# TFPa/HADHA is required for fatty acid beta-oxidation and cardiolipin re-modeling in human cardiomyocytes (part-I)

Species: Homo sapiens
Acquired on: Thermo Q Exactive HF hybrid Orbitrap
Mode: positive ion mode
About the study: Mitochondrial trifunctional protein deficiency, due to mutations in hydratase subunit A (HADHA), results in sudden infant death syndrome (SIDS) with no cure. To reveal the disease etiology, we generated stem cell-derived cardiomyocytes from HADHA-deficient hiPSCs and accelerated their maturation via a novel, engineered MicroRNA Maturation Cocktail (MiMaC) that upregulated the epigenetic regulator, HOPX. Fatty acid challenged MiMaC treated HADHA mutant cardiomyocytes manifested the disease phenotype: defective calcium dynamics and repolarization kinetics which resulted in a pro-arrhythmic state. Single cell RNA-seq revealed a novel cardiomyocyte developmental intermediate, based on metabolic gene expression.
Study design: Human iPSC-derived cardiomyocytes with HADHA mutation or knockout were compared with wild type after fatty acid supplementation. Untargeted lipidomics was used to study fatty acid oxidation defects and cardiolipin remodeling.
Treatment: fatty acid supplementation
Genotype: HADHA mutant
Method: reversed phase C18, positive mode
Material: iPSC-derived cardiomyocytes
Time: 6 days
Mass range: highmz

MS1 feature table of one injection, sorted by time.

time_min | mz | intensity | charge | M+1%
5.83 | 1413.0020 | 9.0e4 | 1 | 92
5.83 | 1521.0410 | 6.6e4 | - | -
5.84 | 1584.1171 | 4.7e4 | 1 | 109
5.84 | 1566.0918 | 3.1e5 | 1 | 92
5.84 | 1325.9035 | 1.8e5 | 1 | 89
5.84 | 1400.0492 | 1.4e5 | 1 | 90
5.84 | 1498.0570 | 1.4e5 | 1 | 90
5.84 | 1588.0712 | 1.3e5 | 1 | 110
5.84 | 1471.1199 | 1.2e5 | - | -
5.84 | 1610.0608 | 6.9e4 | 1 | 84
5.84 | 1422.0263 | 5.1e4 | 1 | 139
5.84 | 1909.3688 | 4.5e4 | - | -
5.84 | 1925.3678 | 4.3e4 | 1 | 86
5.84 | 1936.8565 | 3.6e4 | - | -
5.85 | 1276.0526 | 2.4e5 | 1 | 78
5.85 | 1516.0684 | 1.6e5 | 1 | 113
5.85 | 1470.0251 | 1.4e5 | - | -
5.85 | 1386.9726 | 1.1e5 | 1 | 86
5.85 | 1469.0791 | 1.1e5 | - | -
5.85 | 1879.8561 | 5.4e4 | - | -
5.85 | 1490.0500 | 5.2e4 | 1 | 97
5.85 | 1529.5897 | 4.3e4 | 1 | 147
5.85 | 1926.8775 | 4.2e4 | - | -
5.85 | 1901.3593 | 4.1e4 | - | -
5.85 | 1448.0439 | 3.4e5 | 1 | 101
5.85 | 1254.0709 | 1.6e5 | 1 | 74
5.85 | 1857.8593 | 9.6e4 | 1 | 129
5.85 | 1471.5687 | 6.0e4 | - | -
5.85 | 1460.0693 | 5.8e4 | 2 | 170
5.85 | 1518.5733 | 5.5e4 | - | -
5.85 | 1821.8386 | 5.2e4 | - | -
5.86 | 1364.9895 | 3.5e5 | 1 | 91
5.86 | 1448.1408 | 3.3e5 | 1 | 94
5.86 | 1345.8328 | 2.5e5 | 1 | 71
5.86 | 1446.0926 | 2.2e5 | 1 | 97
5.86 | 1470.1173 | 1.5e5 | - | -
5.86 | 1802.3401 | 1.4e5 | 1 | 76
5.86 | 1386.1259 | 1.3e5 | 1 | 93
5.86 | 1426.5626 | 1.2e5 | - | -
5.86 | 1881.8860 | 1.1e5 | 1 | 133
5.86 | 1485.5827 | 1.1e5 | 1 | 74
5.86 | 1860.3641 | 1.1e5 | 1 | 122
5.86 | 1496.5819 | 1.1e5 | 1 | 77
5.86 | 1813.8392 | 1.1e5 | - | -
5.86 | 1823.8416 | 1.0e5 | 1 | 103
5.86 | 1812.3518 | 9.9e4 | 1 | 88
5.86 | 1558.1148 | 9.3e4 | - | -
5.86 | 1519.5969 | 9.1e4 | - | -
5.86 | 1868.8518 | 8.8e4 | 1 | 105
5.86 | 1845.8536 | 8.5e4 | 1 | 119
5.86 | 1507.5858 | 7.6e4 | 1 | 74
5.86 | 1846.3552 | 7.2e4 | 2 | 139
5.86 | 1824.3403 | 7.1e4 | 2 | 147
5.86 | 1522.5989 | 5.1e4 | - | -
5.87 | 1563.1555 | 2.6e5 | - | -
5.87 | 1609.2127 | 2.3e5 | - | -
5.87 | 1802.8428 | 1.3e5 | - | -
5.87 | 1883.3755 | 1.3e5 | 1 | 88
5.87 | 1451.5706 | 1.2e5 | 1 | 67
5.87 | 1605.1647 | 1.2e5 | 1 | 126
5.87 | 1857.3631 | 1.1e5 | 1 | 96
5.87 | 1893.8696 | 1.1e5 | 1 | 74
5.87 | 1835.8495 | 1.1e5 | 2 | 143
5.87 | 1791.8491 | 9.4e4 | - | -
5.87 | 1462.5646 | 8.5e4 | - | -
5.87 | 1436.1000 | 7.5e4 | - | -
5.87 | 1473.5747 | 6.8e4 | - | -
5.88 | 1476.5764 | 1.7e5 | 1 | 60
5.88 | 1552.1810 | 1.2e5 | - | -
5.88 | 1829.3624 | 1.0e5 | 1 | 136
5.88 | 1815.8491 | 8.2e4 | 2 | 174
5.89 | 1453.0790 | 1.8e5 | - | -
5.89 | 1558.2261 | 1.8e5 | 1 | 113
5.89 | 1442.0953 | 1.8e5 | 1 | 74
5.89 | 1840.8638 | 1.7e5 | 2 | 118
5.89 | 1501.5900 | 1.4e5 | 1 | 89
5.89 | 1897.8784 | 1.3e5 | - | -
5.89 | 1511.5954 | 1.1e5 | 1 | 80
5.89 | 1465.5853 | 1.0e5 | - | -
5.89 | 1381.0797 | 8.9e4 | - | -
5.89 | 1323.8501 | 7.8e4 | 1 | 83
5.89 | 1676.2599 | 7.2e4 | 1 | 129
5.89 | 1265.8390 | 5.4e4 | - | -
5.89 | 1597.2598 | 3.2e5 | 1 | 109
5.89 | 1529.2006 | 3.1e5 | - | -
5.89 | 1329.8629 | 1.6e5 | 1 | 57
5.89 | 1874.8549 | 1.5e5 | 1 | 120
5.89 | 1899.8680 | 1.5e5 | 1 | 82
5.89 | 1889.8768 | 1.4e5 | 2 | 135
5.89 | 1518.2660 | 1.3e5 | 1 | 99
5.89 | 1884.8924 | 1.3e5 | - | -
5.89 | 1530.6317 | 1.3e5 | - | -
5.89 | 1828.8543 | 1.2e5 | 1 | 72
5.89 | 1924.8938 | 1.2e5 | - | -
5.89 | 1885.8694 | 1.1e5 | 2 | 115
5.89 | 1455.3122 | 1.1e5 | - | -
5.89 | 1579.1915 | 9.2e4 | - | -
5.89 | 1555.2213 | 8.7e4 | - | -
5.89 | 1573.1446 | 5.7e4 | - | -
5.90 | 1616.2022 | 3.3e5 | 1 | 84
5.90 | 1865.8698 | 2.4e5 | 2 | 150
5.90 | 1510.1354 | 1.8e5 | - | -
5.90 | 1922.3897 | 1.8e5 | - | -
5.90 | 1515.5912 | 1.7e5 | - | -
5.90 | 1504.3330 | 1.7e5 | - | -
5.90 | 1351.8464 | 1.6e5 | 1 | 63
5.90 | 1900.3814 | 1.5e5 | 1 | 108
5.90 | 1527.6016 | 1.4e5 | - | -
5.90 | 1490.5947 | 1.2e5 | 1 | 62
5.90 | 1869.3853 | 1.2e5 | 1 | 79
5.90 | 1504.6147 | 1.1e5 | 1 | 76
5.90 | 1523.5891 | 1.1e5 | - | -
5.90 | 1910.8794 | 9.9e4 | - | -
5.90 | 1468.1104 | 9.5e4 | - | -
5.90 | 1946.4007 | 9.0e4 | - | -
5.90 | 1498.5774 | 8.1e4 | - | -
5.90 | 1489.5826 | 7.9e4 | - | -
5.90 | 1380.8694 | 7.6e4 | - | -
5.90 | 1535.5996 | 7.3e4 | - | -
5.91 | 1914.3988 | 1.2e5 | - | -
5.91 | 1919.3871 | 1.0e5 | - | -
5.93 | 1892.8849 | 2.1e5 | 1 | 74
5.93 | 1880.8852 | 2.0e5 | - | -
5.93 | 1897.3894 | 1.3e5 | 2 | 115
5.93 | 1868.8848 | 1.0e5 | - | -
5.93 | 1938.4056 | 8.6e4 | - | -
5.93 | 1519.1284 | 2.3e5 | - | -
5.93 | 1893.3861 | 2.2e5 | 1 | 63
5.93 | 1902.8737 | 1.8e5 | 1 | 122
5.93 | 1903.3878 | 1.7e5 | 2 | 124
5.93 | 1913.8873 | 1.5e5 | 1 | 115
5.93 | 1531.6156 | 1.4e5 | 1 | 105
5.93 | 1898.8800 | 1.3e5 | - | -
5.93 | 1526.5913 | 1.2e5 | - | -
5.93 | 1503.6049 | 1.2e5 | - | -
5.93 | 1514.5878 | 1.2e5 | - | -
5.93 | 1528.6032 | 1.2e5 | 1 | 101
5.93 | 1516.5997 | 1.1e5 | - | -
5.93 | 1928.8843 | 1.0e5 | 2 | 133
5.93 | 1628.2416 | 8.6e4 | - | -
5.93 | 1514.3725 | 7.9e4 | - | -
5.93 | 1507.6115 | 7.4e4 | 1 | 131
5.93 | 1353.8439 | 4.8e4 | - | -
5.93 | 1499.9138 | 4.5e4 | - | -
5.94 | 1916.3906 | 1.8e5 | 1 | 90
5.94 | 1544.6214 | 1.7e5 | 1 | 61
5.94 | 1883.3999 | 9.8e4 | 2 | 118
5.94 | 1556.6218 | 9.1e4 | - | -
5.94 | 1539.6029 | 8.4e4 | 1 | 136
5.94 | 1622.1757 | 4.5e4 | - | -
5.95 | 1547.2433 | 3.4e5 | 1 | 81
5.95 | 1934.9128 | 2.1e5 | 1 | 76
5.95 | 1521.1120 | 2.0e5 | - | -
5.95 | 1914.4245 | 1.9e5 | - | -
5.95 | 1920.9061 | 1.8e5 | 1 | 115
5.95 | 1544.1786 | 1.7e5 | - | -
5.95 | 1925.9074 | 1.7e5 | 1 | 103
5.95 | 1519.6179 | 1.5e5 | 1 | 82
5.95 | 1946.4083 | 1.4e5 | 1 | 99
5.95 | 1933.3966 | 1.4e5 | 1 | 139
5.95 | 1510.1094 | 1.3e5 | - | -
5.95 | 1942.3938 | 1.3e5 | - | -
5.95 | 1912.4008 | 1.2e5 | 2 | 143
5.95 | 1899.4098 | 1.2e5 | - | -
5.95 | 1885.4064 | 1.0e5 | - | -
5.95 | 1948.9081 | 1.0e5 | - | -
5.95 | 1885.8948 | 9.9e4 | - | -
5.95 | 1524.6284 | 9.4e4 | 1 | 132
5.95 | 1521.8940 | 7.9e4 | 1 | 73
5.95 | 1518.6213 | 6.3e4 | - | -
5.95 | 1570.6320 | 6.2e4 | - | -
5.96 | 1939.9206 | 1.6e5 | 1 | 68
5.96 | 1557.6303 | 1.4e5 | 1 | 77
5.96 | 1579.1199 | 1.3e5 | - | -
5.96 | 1553.6172 | 1.2e5 | - | -
5.96 | 1951.9411 | 1.1e5 | - | -
5.96 | 1543.6153 | 1.0e5 | - | -
5.96 | 1957.9042 | 8.8e4 | - | -
5.96 | 1573.6410 | 6.3e4 | - | -
5.96 | 1496.6170 | 4.0e4 | - | -
5.97 | 1547.1510 | 2.5e5 | - | -
5.97 | 1535.1089 | 2.4e5 | - | -
5.97 | 1554.6436 | 1.3e5 | - | -
5.97 | 1488.1177 | 1.3e5 | 1 | 94
5.97 | 1561.6370 | 1.1e5 | 1 | 140
5.97 | 1951.4236 | 9.3e4 | 1 | 116
5.97 | 1564.6562 | 9.3e4 | - | -
5.97 | 1487.1015 | 8.6e4 | - | -
5.97 | 1969.4471 | 8.0e4 | - | -
5.97 | 1550.4392 | 5.3e4 | - | -
5.97 | 1589.1669 | 3.7e5 | - | -
5.97 | 1559.6652 | 1.4e5 | 1 | 93
5.97 | 1610.1387 | 1.3e5 | 1 | 82
5.99 | 1560.2210 | 2.0e5 | - | -
5.99 | 1567.6738 | 1.6e5 | - | -
5.99 | 1944.9480 | 1.4e5 | - | -
5.99 | 1948.9563 | 1.3e5 | - | -
5.99 | 1620.1597 | 1.0e5 | - | -
5.99 | 1539.6512 | 8.5e4 | - | -
5.99 | 1565.6627 | 8.2e4 | - | -
5.99 | 1226.8556 | 7.0e4 | - | -
5.99 | 1219.8783 | 7.0e4 | - | -
5.99 | 1240.8669 | 6.3e4 | - | -
5.99 | 1664.1472 | 5.4e4 | - | -
6.00 | 1560.1346 | 3.5e5 | 1 | 106
6.00 | 1585.6999 | 3.3e5 | 1 | 86
6.00 | 1973.9864 | 3.0e5 | 2 | 127
6.00 | 1979.4907 | 2.6e5 | - | -
6.00 | 1978.9896 | 2.2e5 | - | -
6.00 | 1555.6665 | 2.2e5 | 2 | 129
6.00 | 1950.9782 | 1.7e5 | - | -
6.00 | 1959.9571 | 1.6e5 | 1 | 116
6.00 | 1575.7013 | 1.6e5 | - | -
6.00 | 1561.6730 | 1.4e5 | - | -
6.00 | 1576.6738 | 1.1e5 | 1 | 116
6.00 | 1563.6571 | 1.1e5 | - | -
6.00 | 1933.4782 | 1.0e5 | 1 | 104
6.00 | 1620.6739 | 9.7e4 | 1 | 129
6.00 | 1522.2054 | 9.6e4 | 1 | 69
6.00 | 1931.9394 | 9.5e4 | 1 | 84
6.00 | 1208.3911 | 9.2e4 | 2 | 172
6.00 | 1220.8817 | 8.8e4 | - | -
6.00 | 1631.6715 | 8.2e4 | - | -
6.00 | 1937.9604 | 7.4e4 | - | -
6.00 | 1210.3806 | 6.5e4 | - | -
6.00 | 1237.8709 | 5.5e4 | - | -
6.01 | 1579.6738 | 3.4e5 | - | -
6.01 | 1581.6773 | 3.3e5 | 1 | 73
6.01 | 1610.7407 | 2.9e5 | - | -
6.01 | 1973.4826 | 2.9e5 | 1 | 133
6.01 | 1986.4901 | 2.6e5 | - | -
6.01 | 1614.6930 | 2.5e5 | - | -
6.01 | 1656.1640 | 2.4e5 | 1 | 100
6.01 | 1592.6877 | 2.4e5 | - | -
6.01 | 1613.1769 | 2.2e5 | - | -
6.01 | 1986.9793 | 2.2e5 | - | -
6.01 | 1597.2377 | 2.0e5 | - | -
6.01 | 1238.8983 | 1.6e5 | - | -
6.01 | 1608.6496 | 1.4e5 | - | -
6.01 | 1597.7224 | 1.3e5 | - | -
6.01 | 1971.4758 | 1.2e5 | - | -
6.01 | 1949.4723 | 1.2e5 | 1 | 117
6.01 | 1596.2435 | 1.2e5 | - | -
6.01 | 1558.6937 | 1.1e5 | - | -
6.01 | 1960.4704 | 1.1e5 | 2 | 165
6.01 | 1230.3747 | 1.1e5 | 2 | 147
6.01 | 1245.9093 | 1.1e5 | - | -
6.01 | 1534.2098 | 1.1e5 | - | -
6.01 | 1246.8958 | 9.9e4 | - | -
6.01 | 1947.4547 | 9.8e4 | - | -
6.01 | 1683.1828 | 9.0e4 | - | -
6.01 | 1251.8305 | 7.6e4 | - | -
6.01 | 1643.6614 | 7.4e4 | - | -
6.02 | 1548.1985 | 3.6e5 | 1 | 103
6.02 | 1576.9846 | 3.0e5 | - | -
6.02 | 1992.0103 | 3.0e5 | 2 | 217
6.02 | 1215.9289 | 2.6e5 | 2 | 139
6.02 | 1982.0223 | 2.5e5 | - | -
6.02 | 1986.0010 | 2.3e5 | - | -
6.02 | 1624.6866 | 2.2e5 | 1 | 75
6.02 | 1233.3850 | 2.2e5 | 2 | 140
6.02 | 1595.6797 | 1.9e5 | - | -
6.02 | 1632.6774 | 1.8e5 | - | -
6.02 | 1209.8827 | 1.6e5 | - | -
6.02 | 1606.6842 | 1.6e5 | - | -
6.02 | 1967.9876 | 1.6e5 | - | -
6.02 | 1636.6970 | 1.3e5 | 2 | 135
6.02 | 1660.1529 | 1.3e5 | 1 | 76
6.02 | 1618.6695 | 1.2e5 | 2 | 99
6.02 | 1635.1556 | 1.1e5 | - | -
6.02 | 1243.3709 | 1.1e5 | 2 | 96
6.02 | 1684.1641 | 1.1e5 | - | -
6.02 | 1643.1732 | 9.5e4 | - | -
6.02 | 1263.8611 | 9.4e4 | 1 | 84
6.02 | 1668.1919 | 9.2e4 | - | -
6.02 | 1675.1519 | 8.5e4 | - | -
6.02 | 1262.3614 | 7.7e4 | 1 | 111
6.02 | 1677.1790 | 6.2e4 | - | -
6.02 | 1997.0029 | 3.0e5 | - | -
6.02 | 1982.5140 | 2.2e5 | - | -
6.02 | 1650.1568 | 1.6e5 | 1 | 94
6.02 | 1577.5350 | 1.5e5 | - | -
6.02 | 1201.3946 | 1.5e5 | 2 | 132
6.02 | 1638.1692 | 1.5e5 | 1 | 110
6.02 | 1951.9733 | 1.4e5 | 1 | 77
6.02 | 1666.1928 | 1.3e5 | - | -
6.02 | 1638.6977 | 1.2e5 | 2 | 129
6.02 | 1657.6703 | 1.0e5 | 2 | 216
6.02 | 1635.6618 | 9.9e4 | - | -
6.02 | 1238.3650 | 9.5e4 | 2 | 175
6.02 | 1239.8593 | 9.3e4 | 2 | 94
6.03 | 1611.7208 | 3.2e5 | 1 | 85
6.03 | 1217.4198 | 2.7e5 | 2 | 138
6.03 | 1613.6916 | 2.3e5 | - | -
6.03 | 1622.1504 | 1.5e5 | 1 | 75
6.04 | 1559.6540 | 1.5e5 | - | -
6.05 | 1984.4987 | 3.6e5 | 1 | 87
6.05 | 1594.6748 | 3.5e5 | - | -
6.05 | 1975.9865 | 3.4e5 | - | -
6.05 | 1963.9819 | 3.0e5 | 1 | 68
6.05 | 1976.9632 | 3.0e5 | 1 | 89
6.05 | 1616.1688 | 2.9e5 | 1 | 68
6.05 | 1578.6869 | 2.9e5 | - | -
6.05 | 1528.1650 | 2.7e5 | 1 | 94
6.05 | 1555.1917 | 2.5e5 | - | -
6.05 | 1982.9841 | 2.5e5 | 1 | 178
6.05 | 1954.9493 | 2.5e5 | - | -
6.05 | 1995.4790 | 2.4e5 | 1 | 82
6.05 | 1607.6710 | 2.4e5 | - | -
6.05 | 1597.6612 | 2.1e5 | - | -
6.05 | 1953.4505 | 2.0e5 | 1 | 165
6.05 | 1972.4803 | 2.0e5 | 2 | 125
6.05 | 1617.6772 | 1.9e5 | 2 | 104
6.05 | 1998.4767 | 1.8e5 | 1 | 65
6.05 | 1570.6729 | 1.8e5 | - | -
6.05 | 1636.1450 | 1.7e5 | - | -
6.05 | 1573.6614 | 1.6e5 | - | -
6.05 | 1577.6262 | 1.5e5 | - | -
6.05 | 1283.8555 | 1.3e5 | 1 | 86
6.05 | 1207.3666 | 1.2e5 | - | -
6.05 | 1203.8562 | 8.9e4 | - | -
6.05 | 1220.3805 | 6.9e4 | - | -
6.05 | 1975.4825 | 3.3e5 | - | -
6.05 | 1991.4537 | 3.2e5 | - | -
6.05 | 1591.6586 | 2.0e5 | - | -
6.05 | 1520.0957 | 1.9e5 | 1 | 106
6.05 | 1605.6599 | 1.7e5 | - | -
6.05 | 1934.9461 | 9.4e4 | - | -
6.05 | 1934.4256 | 8.5e4 | - | -
6.05 | 1610.6473 | 7.8e4 | - | -
6.06 | 1979.4523 | 3.5e5 | 1 | 79
6.06 | 1965.4478 | 3.0e5 | 2 | 140
6.06 | 1967.4289 | 2.9e5 | 2 | 122
6.06 | 1984.9175 | 2.0e5 | - | -
6.06 | 1596.6419 | 1.9e5 | 2 | 128
6.06 | 1652.2564 | 1.7e5 | 1 | 101
6.06 | 1551.1360 | 1.5e5 | - | -
6.06 | 1305.8357 | 5.5e4 | - | -
6.06 | 1496.0884 | 5.2e4 | - | -
6.07 | 1956.9230 | 3.7e5 | 1 | 88
6.07 | 1956.4214 | 3.4e5 | 1 | 104
6.07 | 1968.9203 | 3.1e5 | 1 | 125
6.07 | 1945.4248 | 2.0e5 | 2 | 117
6.07 | 1583.6282 | 1.8e5 | 1 | 143
6.07 | 1510.1135 | 1.8e5 | 1 | 105
6.07 | 1549.1286 | 1.4e5 | - | -
6.07 | 1638.1532 | 1.2e5 | - | -
6.07 | 1504.1635 | 1.1e5 | 1 | 112
6.07 | 1636.2507 | 8.2e4 | 1 | 133
6.07 | 1211.8514 | 6.7e4 | - | -
6.08 | 1948.9059 | 3.3e5 | - | -
6.08 | 1969.4149 | 3.1e5 | 2 | 127
6.08 | 1949.4108 | 3.0e5 | 1 | 75
6.08 | 1936.4062 | 2.9e5 | 1 | 82
6.08 | 1936.9051 | 2.9e5 | - | -
6.08 | 1486.1224 | 2.8e5 | - | -
6.08 | 1612.1315 | 2.5e5 | 1 | 100
6.08 | 1972.4071 | 2.4e5 | - | -
6.08 | 1946.9012 | 2.4e5 | 2 | 172
6.08 | 1981.4190 | 2.2e5 | 1 | 89
6.08 | 1981.9359 | 2.0e5 | - | -
6.08 | 1575.6245 | 1.9e5 | 1 | 90
6.08 | 1613.2599 | 1.6e5 | - | -
6.08 | 1587.6166 | 1.6e5 | 1 | 69
6.08 | 1952.4092 | 1.5e5 | - | -
6.08 | 1938.9049 | 1.4e5 | - | -
6.08 | 1634.2156 | 1.4e5 | 1 | 84
6.08 | 1472.1044 | 1.2e5 | 1 | 117
6.08 | 1986.9293 | 1.2e5 | - | -
6.08 | 1925.8986 | 1.1e5 | - | -
6.08 | 1540.9004 | 7.6e4 | - | -
6.08 | 1540.3636 | 7.4e4 | - | -
6.09 | 1960.9096 | 3.5e5 | 1 | 76
6.09 | 1571.1098 | 1.9e5 | - | -
6.09 | 1578.0869 | 1.7e5 | 1 | 119
6.09 | 1995.4119 | 1.5e5 | - | -
6.09 | 1993.4034 | 1.1e5 | - | -
6.09 | 1579.6070 | 7.6e4 | - | -
6.09 | 1620.1476 | 5.3e4 | - | -
6.09 | 1598.6276 | 1.2e5 | - | -
6.10 | 1610.1185 | 3.5e5 | 1 | 93
6.10 | 1562.6142 | 3.4e5 | 1 | 69
6.10 | 1532.1641 | 3.2e5 | - | -
6.10 | 1959.4019 | 3.2e5 | 1 | 87
6.10 | 1949.9116 | 3.1e5 | 1 | 62
6.10 | 1573.6045 | 2.8e5 | 2 | 99
6.10 | 1970.3948 | 2.5e5 | - | -
6.10 | 1973.4068 | 2.3e5 | - | -
6.10 | 1487.1244 | 2.1e5 | 1 | 60
6.10 | 1970.8996 | 2.1e5 | 1 | 123
6.10 | 1552.1264 | 2.1e5 | 1 | 69
6.10 | 1937.9057 | 2.0e5 | - | -
6.10 | 1981.9027 | 1.8e5 | - | -
6.10 | 1944.3895 | 1.8e5 | - | -
6.10 | 1963.9045 | 1.6e5 | - | -
6.10 | 1939.9054 | 1.6e5 | 1 | 102
6.10 | 1977.4048 | 1.5e5 | - | -
6.10 | 1951.3960 | 1.4e5 | - | -
6.10 | 1966.4095 | 1.4e5 | 1 | 170
6.10 | 1953.4044 | 1.4e5 | 1 | 94
